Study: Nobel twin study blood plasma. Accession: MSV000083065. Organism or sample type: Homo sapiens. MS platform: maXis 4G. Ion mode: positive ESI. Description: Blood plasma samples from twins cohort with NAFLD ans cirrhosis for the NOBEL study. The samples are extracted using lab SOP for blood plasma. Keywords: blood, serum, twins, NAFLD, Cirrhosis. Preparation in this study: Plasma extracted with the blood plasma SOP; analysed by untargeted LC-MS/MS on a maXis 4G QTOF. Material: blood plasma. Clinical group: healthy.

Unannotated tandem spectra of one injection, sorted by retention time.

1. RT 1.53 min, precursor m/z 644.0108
m/z 176.0340 y 122;
m/z 227.0793 y 130;
m/z 310.2006 y 156;
m/z 367.2658 y 137;
m/z 425.4124 y 156;
m/z 434.1909 y 141;
m/z 477.8542 y 149;
m/z 483.4946 y 191;
m/z 544.9405 y 118;
m/z 644.0193 y 1000

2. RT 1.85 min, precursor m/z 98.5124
m/z 77.9984 y 227;
m/z 87.0036 y 1000;
m/z 88.2432 y 43;
m/z 95.0105 y 141;
m/z 98.5090 y 133

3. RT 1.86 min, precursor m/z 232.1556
m/z 84.9573 y 238;
m/z 85.0290 y 312;
m/z 86.0341 y 196;
m/z 125.9861 y 250;
m/z 162.9682 y 219;
m/z 163.0008 y 215;
m/z 163.0266 y 327;
m/z 173.0796 y 438;
m/z 181.0398 y 192;
m/z 232.1532 y 1000

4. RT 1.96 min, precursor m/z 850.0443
m/z 185.9454 y 188;
m/z 206.1081 y 157;
m/z 280.9984 y 197;
m/z 319.9351 y 162;
m/z 467.0354 y 183;
m/z 494.0031 y 175;
m/z 494.0792 y 354;
m/z 531.4528 y 157;
m/z 690.5752 y 179;
m/z 808.0020 y 1000

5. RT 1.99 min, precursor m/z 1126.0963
m/z 146.0604 y 279;
m/z 159.0815 y 51;
m/z 188.0714 y 922;
m/z 189.0740 y 128;
m/z 194.0196 y 40;
m/z 203.0522 y 57;
m/z 205.0975 y 1000;
m/z 206.0983 y 110;
m/z 922.0115 y 355;
m/z 923.0260 y 76

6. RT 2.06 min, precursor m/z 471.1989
m/z 110.0716 y 759;
m/z 159.0907 y 141;
m/z 188.0694 y 196;
m/z 189.0687 y 121;
m/z 296.1490 y 108;
m/z 306.1263 y 184;
m/z 317.1145 y 294;
m/z 324.1493 y 342;
m/z 334.1400 y 380;
m/z 471.2027 y 1000

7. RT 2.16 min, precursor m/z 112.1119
m/z 88.9507 y 97;
m/z 95.0905 y 131;
m/z 96.0096 y 40;
m/z 97.0285 y 74;
m/z 98.0118 y 57;
m/z 112.1136 y 1000

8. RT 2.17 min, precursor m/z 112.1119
m/z 82.0634 y 73;
m/z 88.0089 y 101;
m/z 95.0840 y 135;
m/z 100.0066 y 138;
m/z 107.0134 y 343;
m/z 112.1140 y 1000

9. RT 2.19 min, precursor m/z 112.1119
m/z 78.9981 y 172;
m/z 87.0015 y 187;
m/z 88.0045 y 167;
m/z 88.0217 y 212;
m/z 90.9490 y 222;
m/z 95.0846 y 778;
m/z 98.9957 y 313;
m/z 100.0306 y 369;
m/z 112.1099 y 1000

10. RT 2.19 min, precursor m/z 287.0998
m/z 113.9685 y 153;
m/z 129.9956 y 142;
m/z 144.0777 y 134;
m/z 151.0674 y 134;
m/z 183.9977 y 183;
m/z 184.9983 y 131;
m/z 189.1635 y 153;
m/z 198.0423 y 190;
m/z 270.0677 y 123;
m/z 287.1021 y 1000

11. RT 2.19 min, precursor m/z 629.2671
m/z 110.0700 y 748;
m/z 157.0463 y 424;
m/z 158.0803 y 559;
m/z 159.0922 y 991;
m/z 170.0618 y 766;
m/z 291.9801 y 468;
m/z 296.1529 y 622;
m/z 324.1466 y 712;
m/z 357.0867 y 1000;
m/z 453.1850 y 468

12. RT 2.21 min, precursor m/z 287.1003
m/z 98.9870 y 95;
m/z 131.9720 y 140;
m/z 151.0072 y 95;
m/z 182.1581 y 97;
m/z 208.9135 y 90;
m/z 209.0779 y 112;
m/z 227.0223 y 97;
m/z 243.0283 y 97;
m/z 245.0451 y 142;
m/z 287.1021 y 1000

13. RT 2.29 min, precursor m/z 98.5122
m/z 76.0157 y 185;
m/z 84.9600 y 118;
m/z 87.0089 y 543;
m/z 87.0800 y 110;
m/z 96.0101 y 1000

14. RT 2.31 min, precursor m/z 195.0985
m/z 98.0551 y 488;
m/z 105.0477 y 322;
m/z 135.0441 y 1000;
m/z 137.9635 y 306;
m/z 141.0198 y 297;
m/z 150.9705 y 363;
m/z 160.0250 y 430;
m/z 163.0318 y 529;
m/z 165.0311 y 405;
m/z 180.0995 y 240

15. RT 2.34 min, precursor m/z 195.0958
m/z 92.0590 y 228;
m/z 113.9890 y 216;
m/z 135.0514 y 389;
m/z 136.0459 y 247;
m/z 138.0668 y 1000;
m/z 151.0925 y 235;
m/z 152.9510 y 222;
m/z 160.0480 y 235;
m/z 173.0728 y 210;
m/z 179.0452 y 222

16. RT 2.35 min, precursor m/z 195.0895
m/z 110.0725 y 33;
m/z 125.0620 y 27;
m/z 135.0457 y 35;
m/z 136.9526 y 22;
m/z 137.0605 y 25;
m/z 138.0653 y 230;
m/z 154.9446 y 22;
m/z 159.0227 y 22;
m/z 185.0301 y 40;
m/z 195.0889 y 1000

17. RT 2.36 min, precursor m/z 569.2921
m/z 129.1016 y 284;
m/z 130.0869 y 143;
m/z 422.2035 y 202;
m/z 440.1690 y 135;
m/z 440.2153 y 208;
m/z 456.1812 y 108;
m/z 519.7107 y 104;
m/z 532.6649 y 152;
m/z 543.4343 y 111;
m/z 569.2950 y 1000

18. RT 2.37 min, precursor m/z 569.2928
m/z 84.0799 y 101;
m/z 128.9118 y 89;
m/z 129.1028 y 442;
m/z 130.0795 y 119;
m/z 195.1114 y 136;
m/z 196.9616 y 108;
m/z 241.1199 y 129;
m/z 440.2147 y 158;
m/z 567.7626 y 94;
m/z 569.2996 y 1000

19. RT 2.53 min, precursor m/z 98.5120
m/z 82.9991 y 53;
m/z 87.0047 y 1000;
m/z 96.0095 y 664

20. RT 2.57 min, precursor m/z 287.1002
m/z 142.0246 y 173;
m/z 185.9832 y 157;
m/z 199.0243 y 165;
m/z 229.0670 y 197;
m/z 244.9545 y 193;
m/z 274.1919 y 189;
m/z 281.0013 y 534;
m/z 285.0616 y 197;
m/z 285.0971 y 209;
m/z 287.1027 y 1000

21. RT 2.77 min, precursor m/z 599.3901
m/z 83.0223 y 176;
m/z 123.1176 y 209;
m/z 129.1068 y 288;
m/z 154.1457 y 180;
m/z 184.1700 y 500;
m/z 216.1214 y 507;
m/z 242.1338 y 237;
m/z 335.0547 y 201;
m/z 568.7618 y 201;
m/z 599.3947 y 1000

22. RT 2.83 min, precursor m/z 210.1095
m/z 91.0543 y 359;
m/z 132.9780 y 328;
m/z 138.9916 y 305;
m/z 139.0126 y 383;
m/z 144.9593 y 312;
m/z 153.1402 y 320;
m/z 156.1570 y 398;
m/z 188.0210 y 312;
m/z 196.0205 y 344;
m/z 210.1096 y 1000

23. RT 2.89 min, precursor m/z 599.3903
m/z 102.0903 y 239;
m/z 163.0227 y 82;
m/z 202.1071 y 276;
m/z 216.1214 y 276;
m/z 251.0819 y 97;
m/z 330.8788 y 91;
m/z 331.0096 y 84;
m/z 347.9352 y 89;
m/z 505.2938 y 89;
m/z 599.3949 y 1000

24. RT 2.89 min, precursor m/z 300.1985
m/z 95.0867 y 39;
m/z 99.0422 y 43;
m/z 102.0917 y 307;
m/z 123.1165 y 216;
m/z 184.1656 y 43;
m/z 193.1388 y 833;
m/z 202.1087 y 138;
m/z 216.1227 y 227;
m/z 250.1508 y 46;
m/z 300.1986 y 1000

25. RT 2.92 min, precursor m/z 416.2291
m/z 76.0385 y 124;
m/z 123.1179 y 216;
m/z 125.0159 y 146;
m/z 159.0642 y 359;
m/z 202.1067 y 162;
m/z 216.1198 y 424;
m/z 230.1073 y 154;
m/z 358.1778 y 130;
m/z 406.1907 y 235;
m/z 416.2294 y 1000

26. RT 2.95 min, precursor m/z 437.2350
m/z 87.0504 y 91;
m/z 175.1032 y 94;
m/z 220.1050 y 155;
m/z 235.1558 y 130;
m/z 249.1707 y 94;
m/z 263.1526 y 123;
m/z 384.1704 y 116;
m/z 394.2444 y 185;
m/z 398.0612 y 114;
m/z 437.2346 y 1000

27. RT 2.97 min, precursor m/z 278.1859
m/z 79.0172 y 488;
m/z 86.0890 y 523;
m/z 108.0430 y 1000;
m/z 124.0865 y 872;
m/z 151.1060 y 477;
m/z 156.0118 y 954;
m/z 171.1232 y 872;
m/z 204.0455 y 488;
m/z 235.9395 y 604;
m/z 235.9956 y 604

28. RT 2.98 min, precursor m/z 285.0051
m/z 95.0516 y 155;
m/z 117.0584 y 226;
m/z 121.0605 y 153;
m/z 143.0711 y 402;
m/z 144.0469 y 163;
m/z 158.0834 y 193;
m/z 225.9696 y 565;
m/z 244.0192 y 142;
m/z 265.9834 y 267;
m/z 267.9798 y 1000

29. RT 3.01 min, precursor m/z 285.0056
m/z 117.0566 y 435;
m/z 143.0712 y 431;
m/z 144.0433 y 190;
m/z 221.9754 y 170;
m/z 222.9809 y 165;
m/z 223.9715 y 324;
m/z 225.9683 y 1000;
m/z 265.9798 y 165;
m/z 267.9775 y 942;
m/z 268.9906 y 254

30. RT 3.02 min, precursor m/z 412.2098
m/z 104.1121 y 102;
m/z 120.0830 y 114;
m/z 150.0600 y 97;
m/z 184.0742 y 201;
m/z 213.1001 y 100;
m/z 266.9707 y 114;
m/z 271.1039 y 114;
m/z 278.9106 y 116;
m/z 371.1312 y 102;
m/z 412.2048 y 1000

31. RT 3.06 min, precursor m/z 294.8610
m/z 81.0695 y 316;
m/z 102.0903 y 555;
m/z 123.1156 y 766;
m/z 143.0934 y 397;
m/z 181.1327 y 316;
m/z 193.1382 y 1000;
m/z 202.1069 y 718;
m/z 293.1297 y 498;
m/z 293.1934 y 282;
m/z 294.8587 y 249

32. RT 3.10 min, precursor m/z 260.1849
m/z 84.9596 y 66;
m/z 85.0098 y 74;
m/z 85.0284 y 495;
m/z 100.0789 y 84;
m/z 102.0975 y 67;
m/z 119.0510 y 67;
m/z 201.1123 y 237;
m/z 202.1198 y 209;
m/z 236.0066 y 67;
m/z 260.1870 y 1000

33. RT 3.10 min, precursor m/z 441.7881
m/z 88.0422 y 198;
m/z 98.0749 y 153;
m/z 102.0908 y 351;
m/z 178.9943 y 142;
m/z 216.1221 y 257;
m/z 260.3227 y 181;
m/z 307.9991 y 184;
m/z 335.2349 y 299;
m/z 339.2186 y 153;
m/z 441.7871 y 1000

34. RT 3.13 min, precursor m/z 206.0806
m/z 105.0027 y 177;
m/z 118.0639 y 452;
m/z 119.0677 y 213;
m/z 130.0633 y 244;
m/z 139.0317 y 181;
m/z 146.0591 y 240;
m/z 160.0766 y 380;
m/z 163.0066 y 208;
m/z 187.0582 y 208;
m/z 206.0791 y 1000

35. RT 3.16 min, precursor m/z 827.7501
m/z 84.0798 y 257;
m/z 102.0559 y 240;
m/z 129.1026 y 1000;
m/z 197.1666 y 208;
m/z 222.1231 y 268;
m/z 226.1241 y 268;
m/z 240.1395 y 197;
m/z 497.2592 y 180;
m/z 544.2134 y 197;
m/z 781.9479 y 236

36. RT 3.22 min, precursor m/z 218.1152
m/z 83.0846 y 122;
m/z 89.9413 y 128;
m/z 95.0160 y 122;
m/z 134.9839 y 122;
m/z 135.1179 y 156;
m/z 146.9977 y 134;
m/z 149.0276 y 143;
m/z 153.0139 y 134;
m/z 194.1064 y 159;
m/z 218.1167 y 1000

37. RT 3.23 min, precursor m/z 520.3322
m/z 89.0585 y 180;
m/z 133.0450 y 116;
m/z 133.0854 y 441;
m/z 199.0493 y 116;
m/z 221.1400 y 148;
m/z 261.1027 y 118;
m/z 311.1342 y 180;
m/z 503.3059 y 1000;
m/z 504.3190 y 224;
m/z 520.3376 y 621

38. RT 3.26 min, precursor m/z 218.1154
m/z 84.9607 y 36;
m/z 89.0581 y 36;
m/z 95.0893 y 43;
m/z 115.9588 y 49;
m/z 131.0015 y 49;
m/z 168.0348 y 34;
m/z 174.0429 y 42;
m/z 175.1011 y 37;
m/z 212.2090 y 37;
m/z 218.1165 y 1000

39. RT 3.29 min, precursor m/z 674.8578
m/z 169.1290 y 160;
m/z 200.0387 y 153;
m/z 234.1380 y 212;
m/z 370.1625 y 160;
m/z 372.2142 y 290;
m/z 468.2661 y 179;
m/z 544.3190 y 192;
m/z 583.0709 y 166;
m/z 623.2056 y 173;
m/z 674.8567 y 1000

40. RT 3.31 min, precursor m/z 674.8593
m/z 86.0961 y 152;
m/z 159.0905 y 172;
m/z 277.1407 y 132;
m/z 297.2060 y 124;
m/z 407.2437 y 132;
m/z 417.4889 y 132;
m/z 430.7138 y 160;
m/z 475.9754 y 144;
m/z 522.0218 y 124;
m/z 674.8577 y 1000

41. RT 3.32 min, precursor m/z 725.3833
m/z 120.0580 y 109;
m/z 130.0629 y 137;
m/z 159.0910 y 198;
m/z 378.1893 y 128;
m/z 395.2133 y 260;
m/z 480.7410 y 117;
m/z 515.2531 y 136;
m/z 645.3659 y 175;
m/z 659.8400 y 121;
m/z 725.3835 y 1000

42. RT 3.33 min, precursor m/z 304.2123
m/z 85.0274 y 364;
m/z 86.0336 y 56;
m/z 128.0570 y 52;
m/z 144.0984 y 84;
m/z 202.1144 y 61;
m/z 239.0815 y 54;
m/z 240.1231 y 56;
m/z 241.1307 y 77;
m/z 268.1537 y 72;
m/z 304.2130 y 1000

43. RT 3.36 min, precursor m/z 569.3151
m/z 120.0816 y 104;
m/z 151.0744 y 81;
m/z 169.1302 y 78;
m/z 256.0094 y 71;
m/z 378.2280 y 76;
m/z 420.2195 y 74;
m/z 506.5061 y 73;
m/z 509.6110 y 73;
m/z 567.2370 y 108;
m/z 569.3138 y 1000

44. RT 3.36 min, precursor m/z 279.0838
m/z 123.1149 y 250;
m/z 127.1275 y 157;
m/z 165.1255 y 169;
m/z 171.1267 y 194;
m/z 216.1285 y 254;
m/z 239.0947 y 190;
m/z 250.1600 y 161;
m/z 255.0577 y 169;
m/z 261.0730 y 306;
m/z 279.0871 y 1000

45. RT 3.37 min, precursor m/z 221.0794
m/z 85.0834 y 127;
m/z 146.1074 y 130;
m/z 170.9424 y 157;
m/z 176.1165 y 124;
m/z 197.0144 y 117;
m/z 201.0604 y 144;
m/z 207.0579 y 147;
m/z 207.8865 y 107;
m/z 211.0238 y 114;
m/z 221.0820 y 1000

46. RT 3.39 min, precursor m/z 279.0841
m/z 118.0816 y 115;
m/z 123.1228 y 105;
m/z 156.0140 y 199;
m/z 192.0315 y 182;
m/z 218.0803 y 105;
m/z 220.1052 y 113;
m/z 225.0222 y 133;
m/z 237.0579 y 107;
m/z 261.0725 y 496;
m/z 279.0872 y 1000

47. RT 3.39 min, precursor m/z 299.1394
m/z 84.0830 y 92;
m/z 118.0691 y 78;
m/z 167.1039 y 83;
m/z 212.1289 y 142;
m/z 225.1012 y 145;
m/z 238.1550 y 113;
m/z 253.1365 y 82;
m/z 254.1228 y 87;
m/z 271.1473 y 441;
m/z 299.1408 y 1000

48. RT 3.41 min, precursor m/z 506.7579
m/z 84.0793 y 325;
m/z 86.0970 y 510;
m/z 102.0564 y 638;
m/z 104.0553 y 568;
m/z 129.1015 y 1000;
m/z 130.0481 y 278;
m/z 215.1402 y 209;
m/z 244.1311 y 374;
m/z 433.7536 y 281;
m/z 506.7552 y 887

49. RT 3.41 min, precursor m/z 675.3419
m/z 129.1020 y 533;
m/z 213.0823 y 176;
m/z 306.8737 y 207;
m/z 379.0061 y 203;
m/z 393.2679 y 234;
m/z 449.1219 y 161;
m/z 516.2050 y 264;
m/z 632.3192 y 195;
m/z 665.8124 y 192;
m/z 675.3495 y 1000

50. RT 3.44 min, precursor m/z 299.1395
m/z 166.0620 y 96;
m/z 193.0511 y 79;
m/z 196.1011 y 135;
m/z 201.0161 y 89;
m/z 225.1028 y 211;
m/z 235.1165 y 143;
m/z 239.1229 y 129;
m/z 271.1424 y 237;
m/z 280.1216 y 100;
m/z 299.1402 y 1000

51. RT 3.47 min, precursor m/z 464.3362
m/z 118.0845 y 242;
m/z 173.0950 y 167;
m/z 184.0725 y 329;
m/z 269.1924 y 204;
m/z 271.1140 y 179;
m/z 271.2076 y 396;
m/z 342.2166 y 254;
m/z 406.1428 y 192;
m/z 446.3235 y 1000;
m/z 464.3408 y 921

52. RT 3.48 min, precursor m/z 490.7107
m/z 110.0703 y 147;
m/z 130.0651 y 111;
m/z 268.0774 y 47;
m/z 296.1498 y 51;
m/z 302.9315 y 46;
m/z 390.0955 y 48;
m/z 434.1635 y 73;
m/z 434.6673 y 45;
m/z 481.7030 y 85;
m/z 490.7115 y 1000

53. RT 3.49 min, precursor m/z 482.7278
m/z 83.0595 y 110;
m/z 86.0947 y 155;
m/z 110.0718 y 553;
m/z 130.0670 y 92;
m/z 132.0840 y 110;
m/z 159.0885 y 134;
m/z 322.1499 y 96;
m/z 324.1405 y 114;
m/z 327.8159 y 143;
m/z 482.7315 y 1000

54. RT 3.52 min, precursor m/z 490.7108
m/z 86.0974 y 67;
m/z 110.0710 y 103;
m/z 255.0770 y 36;
m/z 306.1145 y 35;
m/z 309.1299 y 72;
m/z 445.5049 y 36;
m/z 475.7019 y 45;
m/z 480.2028 y 41;
m/z 484.1608 y 45;
m/z 490.7139 y 1000

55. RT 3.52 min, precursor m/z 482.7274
m/z 86.0944 y 381;
m/z 107.0470 y 451;
m/z 130.0650 y 305;
m/z 147.0803 y 376;
m/z 262.9472 y 288;
m/z 267.1357 y 296;
m/z 268.1433 y 704;
m/z 269.1440 y 319;
m/z 286.1559 y 659;
m/z 482.7297 y 1000

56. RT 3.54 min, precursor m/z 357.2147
m/z 81.0660 y 79;
m/z 84.0795 y 167;
m/z 123.1156 y 236;
m/z 144.0583 y 80;
m/z 145.0495 y 108;
m/z 216.1235 y 298;
m/z 228.1180 y 93;
m/z 231.0943 y 84;
m/z 250.1556 y 1000;
m/z 357.2159 y 685

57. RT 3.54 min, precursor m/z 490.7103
m/z 130.0656 y 190;
m/z 159.0831 y 168;
m/z 231.0854 y 209;
m/z 271.8628 y 183;
m/z 311.1987 y 179;
m/z 334.1136 y 190;
m/z 359.1864 y 216;
m/z 410.1551 y 172;
m/z 448.5184 y 172;
m/z 490.7158 y 1000

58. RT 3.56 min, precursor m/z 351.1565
m/z 130.0639 y 402;
m/z 148.0792 y 326;
m/z 162.0360 y 201;
m/z 163.0844 y 598;
m/z 191.0631 y 210;
m/z 191.0792 y 268;
m/z 205.0902 y 451;
m/z 335.1687 y 223;
m/z 349.1996 y 232;
m/z 351.1587 y 1000

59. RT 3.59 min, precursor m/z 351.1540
m/z 99.0477 y 233;
m/z 162.0803 y 220;
m/z 163.0891 y 247;
m/z 164.0914 y 273;
m/z 190.0868 y 278;
m/z 205.0988 y 641;
m/z 207.1181 y 206;
m/z 288.0459 y 197;
m/z 313.6639 y 215;
m/z 351.1490 y 1000

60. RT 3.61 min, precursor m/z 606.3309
m/z 86.0964 y 189;
m/z 130.0667 y 85;
m/z 159.0900 y 130;
m/z 225.1727 y 75;
m/z 405.2049 y 72;
m/z 407.2453 y 75;
m/z 484.2381 y 171;
m/z 531.7833 y 86;
m/z 532.2844 y 77;
m/z 606.3289 y 1000

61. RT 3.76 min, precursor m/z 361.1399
m/z 227.1183 y 135;
m/z 239.1233 y 142;
m/z 242.1069 y 135;
m/z 255.1136 y 146;
m/z 283.1039 y 153;
m/z 299.1401 y 929;
m/z 300.1390 y 228;
m/z 302.1182 y 137;
m/z 343.1296 y 483;
m/z 361.1417 y 1000

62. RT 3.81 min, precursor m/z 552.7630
m/z 86.0951 y 1000;
m/z 132.1035 y 431;
m/z 225.1058 y 222;
m/z 351.1298 y 333;
m/z 376.0264 y 231;
m/z 378.2384 y 258;
m/z 427.0387 y 236;
m/z 473.2339 y 249;
m/z 478.7148 y 298;
m/z 544.2734 y 329

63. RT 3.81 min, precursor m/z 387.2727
m/z 123.1173 y 22;
m/z 131.0007 y 25;
m/z 178.1206 y 113;
m/z 179.1234 y 21;
m/z 205.1315 y 1000;
m/z 206.1348 y 120;
m/z 223.1405 y 31;
m/z 385.2719 y 24

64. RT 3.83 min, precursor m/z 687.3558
m/z 143.0618 y 190;
m/z 295.1859 y 215;
m/z 318.8748 y 190;
m/z 449.2557 y 256;
m/z 567.2381 y 190;
m/z 602.7042 y 211;
m/z 616.9988 y 244;
m/z 627.3248 y 620;
m/z 628.3417 y 219;
m/z 687.3600 y 1000

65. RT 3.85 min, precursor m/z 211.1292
m/z 77.0398 y 125;
m/z 91.0545 y 137;
m/z 95.0484 y 118;
m/z 98.9997 y 224;
m/z 105.0344 y 374;
m/z 132.8882 y 153;
m/z 149.0597 y 1000;
m/z 156.1384 y 313;
m/z 193.1279 y 160;
m/z 211.1292 y 125

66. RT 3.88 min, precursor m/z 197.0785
m/z 86.0086 y 202;
m/z 106.9922 y 132;
m/z 116.9995 y 209;
m/z 135.0896 y 136;
m/z 154.0037 y 167;
m/z 174.0751 y 174;
m/z 179.0270 y 143;
m/z 181.1237 y 155;
m/z 183.7905 y 155;
m/z 197.0776 y 1000

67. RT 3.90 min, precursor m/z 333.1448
m/z 148.0741 y 126;
m/z 174.0934 y 219;
m/z 190.0864 y 143;
m/z 191.0814 y 259;
m/z 215.1152 y 115;
m/z 216.1024 y 169;
m/z 217.1066 y 105;
m/z 269.1299 y 125;
m/z 331.2148 y 125;
m/z 333.1479 y 1000

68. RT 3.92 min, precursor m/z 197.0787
m/z 118.0887 y 104;
m/z 123.1148 y 96;
m/z 146.9915 y 88;
m/z 158.0063 y 132;
m/z 163.1502 y 85;
m/z 181.1228 y 82;
m/z 185.0730 y 151;
m/z 186.1281 y 91;
m/z 195.0403 y 121;
m/z 197.0802 y 1000

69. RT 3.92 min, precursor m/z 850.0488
m/z 195.0954 y 203;
m/z 245.9380 y 225;
m/z 254.9742 y 142;
m/z 418.4966 y 136;
m/z 514.3541 y 139;
m/z 552.0127 y 171;
m/z 665.8699 y 139;
m/z 731.0784 y 146;
m/z 807.9999 y 1000;
m/z 850.0428 y 294

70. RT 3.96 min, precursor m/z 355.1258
m/z 83.0842 y 136;
m/z 102.0820 y 118;
m/z 184.0747 y 207;
m/z 241.0179 y 146;
m/z 241.0771 y 155;
m/z 269.1132 y 118;
m/z 280.1230 y 124;
m/z 323.1015 y 437;
m/z 353.1947 y 183;
m/z 355.1292 y 1000

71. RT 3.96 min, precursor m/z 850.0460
m/z 164.9580 y 175;
m/z 197.0447 y 175;
m/z 223.1424 y 164;
m/z 250.0653 y 186;
m/z 255.1448 y 179;
m/z 431.9517 y 212;
m/z 583.9764 y 172;
m/z 731.4717 y 193;
m/z 808.0027 y 1000;
m/z 846.3809 y 215

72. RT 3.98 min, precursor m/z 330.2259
m/z 184.0753 y 73;
m/z 211.0830 y 105;
m/z 212.0960 y 188;
m/z 227.0763 y 98;
m/z 227.1148 y 250;
m/z 238.0859 y 108;
m/z 241.0952 y 76;
m/z 255.1136 y 907;
m/z 283.1053 y 82;
m/z 301.1180 y 1000

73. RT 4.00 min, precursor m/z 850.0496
m/z 203.0500 y 149;
m/z 250.9062 y 227;
m/z 298.9596 y 159;
m/z 299.1498 y 153;
m/z 323.2041 y 166;
m/z 654.9429 y 146;
m/z 675.9684 y 162;
m/z 676.0004 y 140;
m/z 808.0050 y 1000;
m/z 809.0142 y 234

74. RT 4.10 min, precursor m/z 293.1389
m/z 172.0757 y 418;
m/z 197.0690 y 360;
m/z 198.1136 y 349;
m/z 199.1202 y 402;
m/z 227.1157 y 724;
m/z 240.1189 y 326;
m/z 241.1291 y 349;
m/z 285.1234 y 364;
m/z 286.1308 y 789;
m/z 293.1409 y 1000

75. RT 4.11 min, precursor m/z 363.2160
m/z 123.0831 y 131;
m/z 127.0288 y 108;
m/z 133.1001 y 155;
m/z 163.1134 y 241;
m/z 171.1131 y 144;
m/z 245.1147 y 134;
m/z 267.1752 y 131;
m/z 321.0564 y 136;
m/z 361.2315 y 118;
m/z 363.2158 y 1000

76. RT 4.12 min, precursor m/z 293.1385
m/z 182.0910 y 260;
m/z 197.1033 y 292;
m/z 212.0945 y 384;
m/z 224.1005 y 256;
m/z 225.1018 y 316;
m/z 227.1205 y 392;
m/z 241.1372 y 268;
m/z 271.1473 y 380;
m/z 285.1245 y 336;
m/z 293.1396 y 1000

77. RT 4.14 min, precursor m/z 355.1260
m/z 168.0620 y 55;
m/z 200.0648 y 59;
m/z 213.1725 y 57;
m/z 279.1109 y 65;
m/z 297.1203 y 57;
m/z 323.1010 y 1000;
m/z 324.0958 y 59;
m/z 324.1128 y 63;
m/z 347.1033 y 61;
m/z 355.1292 y 549

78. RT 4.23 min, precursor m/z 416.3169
m/z 111.0854 y 44;
m/z 147.0744 y 44;
m/z 211.0863 y 56;
m/z 229.0844 y 76;
m/z 239.0847 y 42;
m/z 271.1447 y 62;
m/z 285.1183 y 49;
m/z 299.1401 y 423;
m/z 300.1444 y 59;
m/z 416.3184 y 1000

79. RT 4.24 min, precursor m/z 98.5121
m/z 77.9989 y 306;
m/z 86.0192 y 108;
m/z 87.0055 y 1000

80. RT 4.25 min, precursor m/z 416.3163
m/z 181.0838 y 151;
m/z 185.0943 y 88;
m/z 197.1084 y 89;
m/z 211.1236 y 81;
m/z 225.1009 y 99;
m/z 271.1332 y 121;
m/z 284.1193 y 164;
m/z 299.1374 y 1000;
m/z 300.1408 y 214;
m/z 416.3188 y 753

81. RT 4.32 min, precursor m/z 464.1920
m/z 137.0591 y 121;
m/z 143.0495 y 26;
m/z 160.0495 y 24;
m/z 203.0706 y 550;
m/z 204.0742 y 36;
m/z 288.1601 y 1000;
m/z 289.1641 y 160;
m/z 290.1699 y 47;
m/z 464.1936 y 581

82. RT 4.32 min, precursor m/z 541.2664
m/z 121.0615 y 201;
m/z 147.0816 y 201;
m/z 195.1185 y 281;
m/z 284.0233 y 173;
m/z 309.2164 y 179;
m/z 311.2022 y 253;
m/z 329.2117 y 315;
m/z 347.2240 y 806;
m/z 348.2242 y 293;
m/z 365.2300 y 1000

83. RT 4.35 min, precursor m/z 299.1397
m/z 101.0021 y 110;
m/z 133.0752 y 117;
m/z 160.0774 y 138;
m/z 184.0714 y 138;
m/z 214.0211 y 125;
m/z 219.1048 y 212;
m/z 225.1016 y 176;
m/z 226.1287 y 112;
m/z 271.0920 y 125;
m/z 299.1387 y 1000

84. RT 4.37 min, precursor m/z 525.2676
m/z 145.1040 y 157;
m/z 285.2180 y 197;
m/z 295.2057 y 342;
m/z 301.2162 y 817;
m/z 302.2106 y 274;
m/z 313.2187 y 494;
m/z 314.2184 y 325;
m/z 319.2273 y 250;
m/z 331.2296 y 1000;
m/z 349.2380 y 621

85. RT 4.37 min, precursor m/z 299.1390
m/z 93.0704 y 162;
m/z 116.9743 y 118;
m/z 119.0846 y 190;
m/z 145.1015 y 134;
m/z 159.0488 y 131;
m/z 177.0658 y 146;
m/z 182.0953 y 153;
m/z 211.1255 y 156;
m/z 219.0998 y 131;
m/z 299.1402 y 1000

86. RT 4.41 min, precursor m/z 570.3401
m/z 104.1062 y 302;
m/z 166.0606 y 154;
m/z 184.0742 y 553;
m/z 376.0652 y 223;
m/z 397.0475 y 151;
m/z 452.2444 y 141;
m/z 498.1146 y 135;
m/z 524.6631 y 141;
m/z 531.3035 y 135;
m/z 570.3344 y 1000

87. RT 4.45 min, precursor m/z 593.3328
m/z 104.1056 y 173;
m/z 136.0744 y 168;
m/z 211.1240 y 187;
m/z 269.1277 y 104;
m/z 285.1588 y 286;
m/z 343.1655 y 1000;
m/z 344.1720 y 961;
m/z 468.2556 y 140;
m/z 469.2516 y 138;
m/z 593.3359 y 653

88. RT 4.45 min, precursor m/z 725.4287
m/z 81.0718 y 127;
m/z 126.0569 y 140;
m/z 129.1026 y 120;
m/z 205.0983 y 254;
m/z 269.1875 y 183;
m/z 345.1980 y 165;
m/z 363.2166 y 1000;
m/z 364.2232 y 313;
m/z 389.0048 y 125;
m/z 488.1236 y 125

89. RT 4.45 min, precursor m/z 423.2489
m/z 84.0795 y 58;
m/z 121.0637 y 70;
m/z 173.1401 y 57;
m/z 213.1223 y 55;
m/z 297.1980 y 52;
m/z 299.1385 y 115;
m/z 300.1351 y 94;
m/z 327.1971 y 133;
m/z 363.2197 y 1000;
m/z 364.2232 y 137

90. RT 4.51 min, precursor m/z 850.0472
m/z 159.0878 y 181;
m/z 216.8694 y 185;
m/z 232.9173 y 177;
m/z 675.9821 y 428;
m/z 766.5576 y 193;
m/z 777.6069 y 185;
m/z 806.8652 y 181;
m/z 808.0061 y 1000;
m/z 809.0048 y 370;
m/z 848.4710 y 288

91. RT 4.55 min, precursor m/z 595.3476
m/z 85.0666 y 148;
m/z 105.1118 y 145;
m/z 184.0721 y 197;
m/z 255.0012 y 142;
m/z 345.1808 y 371;
m/z 470.2601 y 171;
m/z 574.3182 y 313;
m/z 592.3169 y 245;
m/z 593.3278 y 171;
m/z 595.3458 y 1000

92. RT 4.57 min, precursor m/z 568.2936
m/z 184.0704 y 233;
m/z 410.3021 y 393;
m/z 428.3263 y 163;
m/z 452.3089 y 246;
m/z 468.1237 y 201;
m/z 485.0650 y 198;
m/z 508.2657 y 195;
m/z 509.2664 y 169;
m/z 565.2488 y 153;
m/z 568.2955 y 1000

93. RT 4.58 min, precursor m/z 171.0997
m/z 85.9617 y 101;
m/z 88.9526 y 117;
m/z 100.9937 y 122;
m/z 104.9565 y 98;
m/z 128.0213 y 106;
m/z 128.0773 y 85;
m/z 128.9862 y 98;
m/z 148.0546 y 138;
m/z 149.9407 y 271;
m/z 171.1015 y 1000

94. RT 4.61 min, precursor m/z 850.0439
m/z 87.0591 y 194;
m/z 104.1111 y 271;
m/z 199.1004 y 297;
m/z 201.0700 y 190;
m/z 257.1597 y 203;
m/z 289.0406 y 220;
m/z 425.2480 y 177;
m/z 541.0475 y 185;
m/z 772.9177 y 190;
m/z 807.9919 y 1000

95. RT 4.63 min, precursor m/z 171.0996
m/z 111.0548 y 88;
m/z 125.0966 y 272;
m/z 128.9858 y 261;
m/z 135.1151 y 118;
m/z 146.9950 y 121;
m/z 152.1427 y 125;
m/z 153.1272 y 96;
m/z 165.0074 y 85;
m/z 168.9933 y 121;
m/z 171.0987 y 1000

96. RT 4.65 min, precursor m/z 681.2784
m/z 205.0980 y 231;
m/z 229.0755 y 220;
m/z 231.1148 y 234;
m/z 243.1072 y 249;
m/z 299.1406 y 227;
m/z 301.1216 y 410;
m/z 514.1835 y 275;
m/z 649.2463 y 828;
m/z 650.2661 y 311;
m/z 681.2819 y 1000

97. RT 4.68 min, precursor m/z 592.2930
m/z 120.0772 y 340;
m/z 184.0735 y 834;
m/z 255.2112 y 336;
m/z 284.6860 y 227;
m/z 485.2352 y 259;
m/z 486.2368 y 239;
m/z 532.2730 y 433;
m/z 533.2746 y 397;
m/z 574.2747 y 247;
m/z 592.2905 y 1000

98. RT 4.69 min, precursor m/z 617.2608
m/z 86.0968 y 445;
m/z 167.9386 y 579;
m/z 184.0692 y 665;
m/z 212.9160 y 450;
m/z 247.9305 y 421;
m/z 267.9359 y 378;
m/z 478.1974 y 383;
m/z 480.2086 y 541;
m/z 540.0052 y 1000;
m/z 582.2443 y 440

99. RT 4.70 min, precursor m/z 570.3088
m/z 161.1331 y 165;
m/z 255.2045 y 167;
m/z 353.1790 y 378;
m/z 412.3231 y 409;
m/z 430.3356 y 165;
m/z 490.3585 y 150;
m/z 510.2936 y 267;
m/z 511.2951 y 198;
m/z 552.2830 y 178;
m/z 570.3123 y 1000

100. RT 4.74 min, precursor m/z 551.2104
m/z 115.9576 y 214;
m/z 133.9697 y 248;
m/z 184.0750 y 469;
m/z 273.9524 y 167;
m/z 278.0307 y 224;
m/z 375.1759 y 1000;
m/z 376.1908 y 323;
m/z 377.2195 y 177;
m/z 380.1682 y 197;
m/z 551.2125 y 211
